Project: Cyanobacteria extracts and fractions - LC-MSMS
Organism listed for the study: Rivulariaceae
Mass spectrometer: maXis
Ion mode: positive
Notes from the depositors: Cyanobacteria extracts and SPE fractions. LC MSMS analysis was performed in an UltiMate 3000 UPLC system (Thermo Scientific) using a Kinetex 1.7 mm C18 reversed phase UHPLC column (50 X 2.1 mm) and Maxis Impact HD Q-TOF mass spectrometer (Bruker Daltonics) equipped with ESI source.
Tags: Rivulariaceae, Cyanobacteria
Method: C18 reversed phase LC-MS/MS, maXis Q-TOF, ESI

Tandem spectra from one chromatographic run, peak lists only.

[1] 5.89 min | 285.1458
178.8663 = 45,
182.0737 = 107,
185.0466 = 49,
196.0557 = 192,
196.0904 = 66,
197.0998 = 171,
199.0260 = 57,
199.0995 = 54,
209.1004 = 85,
210.0711 = 241,
210.1030 = 83,
211.0766 = 116,
212.0789 = 139,
213.0829 = 439,
214.0893 = 160,
225.0975 = 803,
226.0994 = 104,
227.0999 = 999,
228.1046 = 52,
240.1214 = 177,
241.1129 = 136,
242.1259 = 572,
243.1290 = 76,
253.1149 = 69,
255.0965 = 211,
257.1506 = 200,
258.1488 = 45,
270.1216 = 86

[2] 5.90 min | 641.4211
119.0553 = 206,
121.0708 = 263,
125.0691 = 208,
145.0759 = 318,
147.0540 = 269,
151.0503 = 236,
157.0773 = 228,
159.0903 = 227,
165.0688 = 387,
171.0947 = 395,
183.0952 = 278,
185.1116 = 228,
191.1237 = 217,
197.1146 = 199,
203.1230 = 573,
207.1193 = 205,
209.1125 = 237,
211.1282 = 271,
215.1249 = 247,
221.1351 = 701,
223.1292 = 230,
263.1592 = 211,
323.1925 = 216,
549.3568 = 819,
550.3610 = 388,
565.2423 = 620,
639.2884 = 357,
641.4199 = 999

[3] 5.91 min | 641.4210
119.0579 = 201,
121.0732 = 275,
133.0737 = 258,
135.0530 = 199,
135.0899 = 177,
143.0602 = 187,
149.0709 = 208,
157.0757 = 236,
159.0926 = 386,
163.0862 = 168,
165.0676 = 431,
169.0788 = 187,
171.0950 = 356,
183.0960 = 258,
203.1235 = 409,
209.1134 = 246,
211.1304 = 223,
215.1261 = 401,
221.1356 = 678,
223.1288 = 184,
237.1466 = 230,
286.1772 = 181,
312.1948 = 167,
549.3577 = 630,
550.3629 = 333,
565.2432 = 466,
639.2628 = 539,
641.4161 = 999

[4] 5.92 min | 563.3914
381.3391 = 36,
533.3864 = 42,
534.3868 = 48,
561.3969 = 637,
563.3898 = 999

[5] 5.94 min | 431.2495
93.0361 = 40,
109.0712 = 41,
216.0516 = 41,
315.1517 = 231,
316.1533 = 77,
333.1618 = 84,
339.1810 = 57,
340.1777 = 41,
429.3131 = 999,
431.2494 = 460

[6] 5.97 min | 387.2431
149.0173 = 60,
207.0114 = 42,
223.0473 = 84,
225.0253 = 118,
226.0215 = 46,
299.0455 = 44,
385.2842 = 999,
387.2445 = 309

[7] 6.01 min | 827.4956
163.0885 = 34,
243.0701 = 37,
317.1936 = 46,
343.2131 = 34,
446.8559 = 29,
524.0114 = 34,
533.2722 = 46,
534.2755 = 40,
535.2836 = 141,
536.2885 = 37,
757.4282 = 32,
825.4786 = 40,
827.4929 = 999

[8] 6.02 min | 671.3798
80.9120 = 22,
130.0252 = 30,
144.0406 = 23,
162.0529 = 30,
230.1125 = 24,
247.0267 = 502,
248.0349 = 25,
262.9037 = 36,
339.1870 = 20,
351.2432 = 21,
382.1972 = 21,
447.3168 = 423,
448.3212 = 133,
496.2182 = 25,
521.1716 = 25,
522.1865 = 21,
523.1972 = 24,
539.2095 = 21,
567.1910 = 34,
569.2165 = 29,
581.2000 = 25,
641.2550 = 21,
669.2639 = 24,
669.3344 = 23,
669.4089 = 41,
671.3773 = 999

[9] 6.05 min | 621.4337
289.9307 = 22,
290.9140 = 18,
291.9255 = 19,
329.9477 = 18,
331.9437 = 49,
333.9385 = 18,
351.9512 = 36,
353.9441 = 17,
393.9628 = 89,
413.9700 = 54,
415.9658 = 52,
455.9830 = 83,
457.9763 = 19,
475.9893 = 83,
477.9849 = 148,
499.2086 = 17,
540.0040 = 395,
541.0085 = 48,
545.2170 = 69,
546.2213 = 25,
558.0150 = 119,
573.2130 = 38,
591.4225 = 53,
592.4247 = 20,
605.2390 = 77,
606.2429 = 28,
621.4335 = 999

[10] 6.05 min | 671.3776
95.0524 = 43,
109.0699 = 52,
121.0714 = 46,
134.0571 = 59,
183.0971 = 44,
187.0930 = 40,
206.9103 = 46,
247.0277 = 483,
248.0325 = 51,
261.1316 = 39,
267.1605 = 41,
268.1628 = 41,
273.1304 = 47,
402.8470 = 54,
417.1581 = 52,
423.2054 = 40,
447.3167 = 368,
448.3185 = 238,
523.1953 = 95,
579.3122 = 44,
581.2042 = 44,
641.2668 = 40,
643.3737 = 50,
668.3788 = 44,
669.2374 = 45,
669.3369 = 38,
669.4062 = 85,
671.3810 = 999

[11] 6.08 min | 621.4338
269.9231 = 41,
289.9314 = 60,
290.9136 = 42,
331.9437 = 108,
351.9508 = 70,
353.9458 = 41,
393.9630 = 218,
395.9577 = 44,
413.9707 = 136,
415.9659 = 115,
455.9823 = 184,
457.9783 = 61,
475.9883 = 191,
477.9855 = 385,
540.0042 = 999,
541.0063 = 103,
545.2129 = 47,
558.0161 = 300,
591.4210 = 56,
605.2394 = 46,
621.4330 = 891

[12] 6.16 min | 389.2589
83.0509 = 39,
129.0459 = 26,
131.0566 = 26,
143.0618 = 27,
149.0176 = 29,
149.1030 = 20,
157.0786 = 36,
159.0935 = 22,
161.0689 = 33,
163.0884 = 23,
167.0314 = 26,
168.9937 = 19,
173.1076 = 21,
183.0924 = 23,
207.0159 = 57,
223.0451 = 109,
223.1275 = 23,
225.0250 = 185,
226.0246 = 22,
227.0104 = 22,
263.1096 = 35,
266.9851 = 26,
281.0362 = 23,
286.0085 = 25,
299.0511 = 85,
300.0504 = 20,
387.2818 = 30,
389.2592 = 999

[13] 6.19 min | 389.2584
98.9426 = 234,
119.0559 = 50,
129.0455 = 62,
134.9718 = 88,
145.0764 = 79,
146.9813 = 49,
149.0204 = 77,
149.0695 = 50,
157.0744 = 60,
158.9722 = 313,
162.8957 = 61,
176.9852 = 178,
183.0947 = 49,
185.1105 = 49,
201.1444 = 54,
207.0137 = 151,
223.0487 = 168,
224.0480 = 67,
225.0247 = 453,
226.0300 = 88,
227.0153 = 73,
227.1629 = 60,
270.9396 = 50,
299.0431 = 110,
300.0479 = 60,
325.1892 = 109,
334.1984 = 104,
389.2594 = 999

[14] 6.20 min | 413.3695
105.0392 = 260,
107.0544 = 150,
109.0710 = 217,
121.0718 = 191,
123.0886 = 185,
131.0588 = 156,
133.0735 = 222,
135.0902 = 197,
145.0759 = 130,
146.0784 = 102,
147.0911 = 145,
157.0760 = 109,
159.0927 = 773,
161.1094 = 331,
173.1109 = 302,
175.1272 = 147,
185.1095 = 97,
187.1289 = 158,
201.1443 = 206,
213.1431 = 379,
215.1615 = 109,
227.1611 = 124,
241.1766 = 155,
255.1953 = 115,
269.2098 = 96,
395.3593 = 999,
396.3653 = 155,
413.3729 = 267

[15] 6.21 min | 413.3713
79.0202 = 167,
83.0514 = 172,
93.0392 = 174,
95.0522 = 429,
105.0382 = 144,
107.0552 = 224,
109.0709 = 301,
119.0571 = 162,
123.0891 = 156,
131.0591 = 257,
133.0718 = 147,
135.0883 = 221,
145.0759 = 481,
147.0917 = 484,
149.1066 = 319,
159.0927 = 737,
161.1092 = 581,
171.0940 = 153,
173.1100 = 426,
187.1269 = 188,
199.1284 = 248,
201.1422 = 163,
213.1454 = 378,
214.1468 = 170,
255.1956 = 303,
395.3585 = 999,
396.3647 = 389,
413.3703 = 303

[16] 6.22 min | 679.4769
147.0554 = 23,
159.0914 = 23,
181.1035 = 32,
184.0502 = 65,
185.0582 = 21,
201.1123 = 21,
211.0924 = 26,
223.1309 = 21,
234.1169 = 21,
264.1635 = 20,
289.1443 = 20,
313.1399 = 19,
317.1973 = 33,
327.1212 = 20,
349.2020 = 23,
565.2079 = 19,
600.4608 = 37,
601.2957 = 27,
601.4648 = 37,
623.2610 = 25,
635.3972 = 21,
641.2622 = 23,
649.4628 = 75,
661.3175 = 21,
662.3052 = 22,
677.4123 = 30,
677.4765 = 29,
679.4775 = 999

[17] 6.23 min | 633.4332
95.0545 = 40,
104.0746 = 31,
119.0542 = 45,
125.0329 = 38,
133.0738 = 43,
147.0598 = 43,
149.0688 = 31,
169.0779 = 33,
171.0930 = 31,
191.1206 = 48,
197.1130 = 30,
209.0803 = 36,
209.1038 = 29,
227.1612 = 38,
256.0963 = 34,
314.0473 = 29,
327.2134 = 31,
345.1425 = 37,
363.1884 = 43,
378.2502 = 33,
473.3701 = 39,
517.2243 = 31,
602.4307 = 278,
603.4350 = 82,
622.0268 = 43,
631.3428 = 29,
631.4146 = 65,
633.4343 = 999

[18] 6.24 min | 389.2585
95.0520 = 75,
105.0384 = 117,
119.0548 = 140,
131.0576 = 130,
133.0729 = 123,
142.0525 = 164,
143.0619 = 125,
145.0769 = 135,
155.0627 = 61,
157.0769 = 127,
159.0941 = 149,
161.0713 = 87,
167.0336 = 57,
168.0693 = 61,
175.0899 = 56,
180.0699 = 79,
185.1106 = 75,
187.1302 = 56,
223.0476 = 192,
225.0262 = 290,
226.0226 = 57,
227.0011 = 58,
249.1538 = 66,
281.0402 = 75,
299.0455 = 69,
301.0446 = 55,
307.1724 = 69,
389.2591 = 999

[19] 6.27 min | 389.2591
105.0376 = 106,
109.0689 = 49,
128.0314 = 48,
133.0760 = 93,
145.0756 = 67,
157.0751 = 80,
167.0313 = 47,
167.0661 = 47,
168.0699 = 49,
170.0868 = 68,
171.0929 = 101,
193.0860 = 46,
195.0943 = 45,
207.0108 = 56,
208.0123 = 63,
223.0428 = 211,
225.0231 = 227,
227.0186 = 47,
233.1167 = 73,
241.0585 = 65,
263.0858 = 77,
299.0474 = 105,
301.0470 = 50,
341.1692 = 999,
342.1731 = 144,
345.1652 = 85,
359.1846 = 85,
389.2577 = 341

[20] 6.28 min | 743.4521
273.1320 = 128,
365.1998 = 46,
370.2054 = 80,
381.1959 = 147,
382.1962 = 64,
396.2195 = 999,
397.2215 = 254,
743.4498 = 198

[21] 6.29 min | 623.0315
269.9234 = 53,
289.9291 = 63,
290.9150 = 41,
329.9479 = 40,
331.9437 = 91,
351.9514 = 67,
353.9453 = 43,
393.9645 = 199,
395.9586 = 40,
413.9693 = 123,
415.9660 = 113,
455.9818 = 172,
457.9779 = 59,
475.9894 = 198,
477.9854 = 366,
540.0037 = 935,
541.0075 = 118,
558.0148 = 300,
623.0319 = 999

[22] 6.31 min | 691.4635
109.0718 = 29,
125.0332 = 42,
137.0694 = 32,
148.0569 = 27,
161.0718 = 24,
163.0877 = 39,
184.0541 = 90,
247.1321 = 37,
317.1660 = 176,
318.1756 = 62,
323.1866 = 82,
335.1756 = 141,
336.1843 = 96,
410.2157 = 28,
424.2169 = 27,
519.1671 = 71,
573.4057 = 38,
577.1809 = 25,
609.4066 = 26,
623.1791 = 25,
626.4288 = 114,
627.4310 = 34,
673.2137 = 25,
688.4579 = 49,
689.4352 = 50,
691.4649 = 999

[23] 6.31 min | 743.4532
273.1318 = 165,
339.1841 = 44,
365.2002 = 66,
370.2023 = 304,
371.2047 = 82,
381.1941 = 180,
382.1934 = 42,
396.2201 = 999,
397.2235 = 217,
398.2315 = 48,
743.4520 = 234

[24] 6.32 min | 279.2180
67.0169 = 274,
79.0185 = 148,
81.0350 = 751,
83.0517 = 54,
91.0211 = 119,
93.0364 = 134,
95.0531 = 999,
96.0585 = 95,
107.0559 = 130,
109.0713 = 405,
119.0567 = 55,
121.0717 = 128,
123.0528 = 45,
123.0885 = 233,
131.0581 = 93,
133.0733 = 53,
135.0901 = 142,
137.1062 = 65,
145.0755 = 66,
147.0917 = 76,
159.0944 = 59,
173.1113 = 60,
223.1520 = 57,
261.2071 = 73,
279.2189 = 54

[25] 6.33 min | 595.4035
255.2154 = 192,
317.1676 = 999,
318.1709 = 191,
335.1783 = 965,
336.1829 = 211

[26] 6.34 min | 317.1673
81.0346 = 74,
105.0409 = 115,
107.0529 = 87,
110.9449 = 111,
119.0564 = 54,
120.0580 = 67,
121.0733 = 63,
128.0355 = 100,
131.0580 = 89,
133.0752 = 65,
143.0594 = 75,
149.0719 = 96,
156.0706 = 85,
165.0699 = 53,
171.0958 = 51,
173.1104 = 81,
192.0716 = 57,
195.0934 = 56,
197.1117 = 133,
203.0839 = 53,
213.1086 = 59,
215.1229 = 50,
245.0939 = 94,
255.1557 = 65,
257.1295 = 68,
279.1191 = 56,
297.1298 = 81,
317.1672 = 999

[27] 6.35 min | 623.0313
269.9225 = 36,
287.9345 = 40,
289.9304 = 55,
290.9140 = 36,
331.9421 = 96,
333.9381 = 38,
351.9499 = 60,
353.9463 = 52,
393.9629 = 159,
413.9694 = 103,
415.9655 = 107,
455.9824 = 166,
457.9785 = 56,
475.9886 = 206,
477.9843 = 328,
478.9816 = 41,
540.0043 = 848,
541.0071 = 97,
558.0140 = 272,
559.0183 = 37,
623.0312 = 999

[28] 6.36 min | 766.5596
140.0419 = 9,
184.0501 = 17,
204.0794 = 106,
205.0792 = 17,
248.1189 = 12,
273.1332 = 8,
273.1653 = 9,
309.2253 = 11,
323.1815 = 8,
356.1865 = 16,
495.1472 = 8,
748.5444 = 9,
763.4774 = 14,
766.5601 = 999

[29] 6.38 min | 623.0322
289.9303 = 50,
291.9273 = 39,
331.9438 = 113,
351.9507 = 75,
353.9474 = 39,
373.9568 = 47,
393.9623 = 195,
395.9576 = 41,
413.9698 = 119,
415.9663 = 133,
455.9823 = 168,
457.9780 = 58,
475.9897 = 189,
477.9844 = 293,
540.0035 = 834,
541.0064 = 90,
558.0148 = 277,
623.0319 = 999

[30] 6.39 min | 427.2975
128.9233 = 7,
158.9718 = 8,
163.0055 = 8,
199.0791 = 11,
215.1230 = 7,
225.0229 = 9,
269.0934 = 9,
311.2786 = 13,
325.1889 = 9,
364.1952 = 13,
367.1881 = 12,
367.2435 = 71,
368.2477 = 18,
382.8943 = 7,
385.2560 = 111,
386.2574 = 27,
403.2692 = 36,
404.2695 = 8,
425.2377 = 8,
425.3449 = 7,
427.2976 = 999

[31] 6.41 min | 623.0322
289.9308 = 57,
291.9257 = 40,
331.9429 = 90,
351.9509 = 62,
393.9623 = 156,
413.9701 = 118,
415.9649 = 113,
455.9827 = 154,
457.9814 = 43,
475.9876 = 165,
477.9845 = 302,
540.0035 = 810,
541.0058 = 86,
558.0145 = 246,
623.0318 = 999

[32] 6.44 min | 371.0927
73.0108 = 303,
91.0236 = 121,
149.0184 = 116,
149.1095 = 51,
167.0319 = 151,
225.0247 = 47,
250.9496 = 45,
266.9854 = 492,
267.9883 = 158,
268.9673 = 291,
269.9639 = 44,
281.0379 = 136,
283.0139 = 105,
284.9961 = 999,
285.9981 = 165,
286.9940 = 134,
299.0487 = 431,
300.0504 = 126,
301.0434 = 45,
303.0090 = 117,
355.0623 = 118

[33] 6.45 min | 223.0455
73.0115 = 64,
118.9689 = 53,
150.9984 = 69,
169.0138 = 50,
180.9600 = 41,
190.9802 = 651,
191.9817 = 100,
194.9737 = 52,
196.9569 = 74,
207.0122 = 663,
208.0097 = 50,
208.9919 = 999,
209.9934 = 156,
210.9880 = 56,
214.9705 = 62

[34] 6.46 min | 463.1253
149.0189 = 66,
167.0324 = 78,
207.0130 = 209,
208.0133 = 46,
223.0462 = 593,
224.0462 = 142,
225.0251 = 872,
226.0263 = 192,
227.0202 = 81,
265.0060 = 45,
266.9838 = 73,
281.0380 = 398,
282.0376 = 107,
283.0194 = 91,
284.9970 = 153,
285.9975 = 46,
297.0678 = 48,
299.0489 = 999,
300.0503 = 295,
301.0456 = 145,
355.0594 = 123

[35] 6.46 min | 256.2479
88.0412 = 119,
97.0673 = 28,
102.0599 = 75,
130.0984 = 21,
144.1138 = 20,
172.1476 = 23,
212.2172 = 22,
256.2483 = 999

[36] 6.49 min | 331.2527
79.0197 = 182,
81.0356 = 187,
91.0212 = 414,
93.0371 = 296,
95.0534 = 582,
105.0389 = 850,
107.0557 = 223,
117.0392 = 410,
119.0570 = 673,
129.0417 = 271,
131.0586 = 704,
133.0746 = 999,
135.0903 = 209,
141.0452 = 156,
143.0585 = 186,
145.0752 = 598,
147.0919 = 407,
157.0762 = 304,
159.0918 = 447,
161.1099 = 481,
169.0784 = 205,
171.0939 = 311,
173.1098 = 749,
183.0934 = 176,
215.1575 = 221,
239.1624 = 159,
275.1856 = 302,
331.2504 = 177

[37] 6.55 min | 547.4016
293.1654 = 433,
294.1694 = 73,
311.1774 = 999,
312.1806 = 179,
329.1887 = 652,
330.1924 = 104

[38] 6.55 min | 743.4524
178.0740 = 47,
255.2148 = 47,
273.1283 = 166,
274.1343 = 39,
289.1280 = 71,
311.1821 = 43,
329.1583 = 48,
344.1859 = 83,
365.1984 = 53,
370.2000 = 90,
381.1946 = 192,
396.2202 = 894,
397.2246 = 215,
398.2276 = 76,
431.2531 = 49,
436.2556 = 72,
447.2468 = 100,
448.2487 = 49,
462.2719 = 36,
589.3511 = 94,
590.3521 = 101,
673.3400 = 41,
674.3516 = 40,
683.4416 = 46,
685.4443 = 42,
741.4319 = 103,
741.5157 = 38,
743.4518 = 999

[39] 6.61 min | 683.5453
350.2484 = 130,
350.7513 = 53,
353.2568 = 999,
354.2601 = 217

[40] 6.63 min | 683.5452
331.1976 = 83,
353.2556 = 999,
354.2586 = 185,
394.2111 = 45

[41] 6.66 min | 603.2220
475.2098 = 87,
483.2095 = 79,
484.2219 = 96,
485.2244 = 92,
488.2143 = 56,
497.1962 = 66,
498.2019 = 546,
499.2084 = 794,
500.2168 = 869,
501.2238 = 780,
502.2312 = 272,
503.2318 = 59,
518.2277 = 61,
520.2106 = 73,
522.2241 = 92,
526.1973 = 97,
527.2053 = 866,
528.2089 = 388,
529.2200 = 929,
530.2234 = 297,
531.2026 = 145,
543.1976 = 104,
544.2057 = 147,
545.2174 = 292,
546.2210 = 262,
547.2314 = 433,
548.2398 = 156,
603.2228 = 999

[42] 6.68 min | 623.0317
289.9307 = 43,
331.9436 = 65,
351.9501 = 49,
393.9629 = 154,
413.9704 = 107,
415.9671 = 94,
455.9820 = 122,
457.9781 = 45,
475.9892 = 133,
477.9843 = 271,
538.2559 = 119,
540.0037 = 758,
541.0063 = 80,
558.0160 = 227,
565.2462 = 79,
566.2501 = 53,
623.0322 = 999

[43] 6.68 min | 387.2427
95.0525 = 73,
123.0145 = 55,
197.1107 = 56,
225.0240 = 118,
281.0322 = 55,
299.0516 = 124,
343.1848 = 332,
344.1933 = 72,
361.1913 = 53,
385.2867 = 52,
387.2422 = 999

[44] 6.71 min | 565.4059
97.0709 = 27,
142.9130 = 171,
145.0748 = 30,
149.0710 = 25,
157.0779 = 25,
159.0936 = 23,
191.1219 = 23,
197.1165 = 36,
200.0954 = 22,
205.1414 = 39,
210.1216 = 44,
213.1499 = 20,
265.1768 = 20,
271.1899 = 20,
283.1948 = 22,
311.2370 = 21,
348.2377 = 25,
427.2629 = 36,
437.2616 = 27,
447.3157 = 34,
475.3525 = 81,
476.3533 = 22,
477.3573 = 25,
535.3948 = 52,
536.3977 = 42,
562.8801 = 21,
563.3207 = 21,
565.4062 = 999

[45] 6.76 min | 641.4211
105.0390 = 125,
109.0706 = 999,
119.0565 = 205,
131.0584 = 165,
133.0740 = 197,
135.0533 = 266,
137.0681 = 121,
143.0597 = 194,
145.0750 = 227,
147.0541 = 428,
149.0715 = 346,
157.0763 = 268,
159.0556 = 257,
161.0715 = 157,
171.0928 = 241,
173.0740 = 169,
173.1103 = 288,
197.1124 = 236,
199.1279 = 299,
209.1134 = 227,
215.1241 = 192,
221.1142 = 144,
223.1296 = 140,
225.1103 = 120,
251.1618 = 139,
263.1659 = 172,
275.1624 = 123,
411.2610 = 153

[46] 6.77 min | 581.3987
109.0703 = 999,
119.0568 = 191,
131.0575 = 211,
133.0741 = 192,
135.0536 = 182,
143.0600 = 300,
145.0759 = 256,
147.0554 = 275,
157.0771 = 332,
158.0824 = 164,
159.0914 = 167,
161.0725 = 179,
169.0788 = 172,
171.0935 = 159,
173.1100 = 222,
183.0957 = 158,
185.1110 = 239,
195.0963 = 268,
197.1101 = 225,
199.1267 = 190,
207.0975 = 203,
209.1147 = 217,
221.1147 = 198,
249.1469 = 230,
251.1634 = 177,
259.1329 = 175,
275.1646 = 154,
581.3971 = 270

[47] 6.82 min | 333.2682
79.0190 = 527,
81.0341 = 192,
91.0203 = 320,
93.0368 = 999,
94.0417 = 87,
95.0532 = 347,
97.0319 = 76,
105.0390 = 326,
107.0548 = 791,
109.0713 = 205,
119.0561 = 239,
121.0725 = 663,
131.0581 = 138,
133.0732 = 333,
135.0902 = 664,
136.0914 = 86,
143.0594 = 116,
145.0762 = 175,
147.0924 = 314,
149.1080 = 343,
157.0761 = 120,
161.1079 = 207,
163.1248 = 75,
171.0940 = 94,
175.1254 = 76,
259.1919 = 111,
277.2054 = 156,
333.2688 = 88

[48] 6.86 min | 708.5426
95.0549 = 7,
126.0246 = 7,
144.0409 = 16,
162.0511 = 30,
180.0648 = 23,
181.0670 = 5,
184.0490 = 5,
222.0807 = 11,
690.5299 = 27,
691.5333 = 7,
706.5125 = 5,
708.5432 = 999

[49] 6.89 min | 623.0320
289.9305 = 51,
331.9424 = 107,
351.9512 = 71,
393.9636 = 193,
395.9604 = 39,
413.9708 = 141,
415.9666 = 98,
455.9829 = 182,
457.9813 = 52,
475.9917 = 179,
477.9858 = 324,
478.9828 = 38,
540.0046 = 812,
541.0081 = 97,
558.0150 = 262,
623.0322 = 999

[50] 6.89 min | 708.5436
144.0416 = 10,
149.1065 = 6,
162.0515 = 27,
163.0570 = 6,
180.0642 = 23,
222.0786 = 9,
318.2178 = 5,
408.2967 = 6,
690.5287 = 22,
691.5342 = 13,
708.5433 = 999

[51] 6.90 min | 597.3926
107.0542 = 161,
121.0725 = 124,
131.0595 = 91,
133.0750 = 98,
135.0901 = 999,
136.0922 = 190,
145.0760 = 127,
149.0691 = 99,
151.0506 = 248,
157.0764 = 202,
159.0938 = 235,
161.1098 = 193,
169.0777 = 87,
171.0926 = 104,
173.1085 = 94,
185.1085 = 105,
189.1049 = 317,
207.1195 = 182,
209.1140 = 121,
221.1343 = 194,
223.1273 = 91,
249.1476 = 91,
251.1644 = 94,
269.1729 = 86,
300.1945 = 84,
579.3848 = 126,
595.3644 = 88,
597.3928 = 374
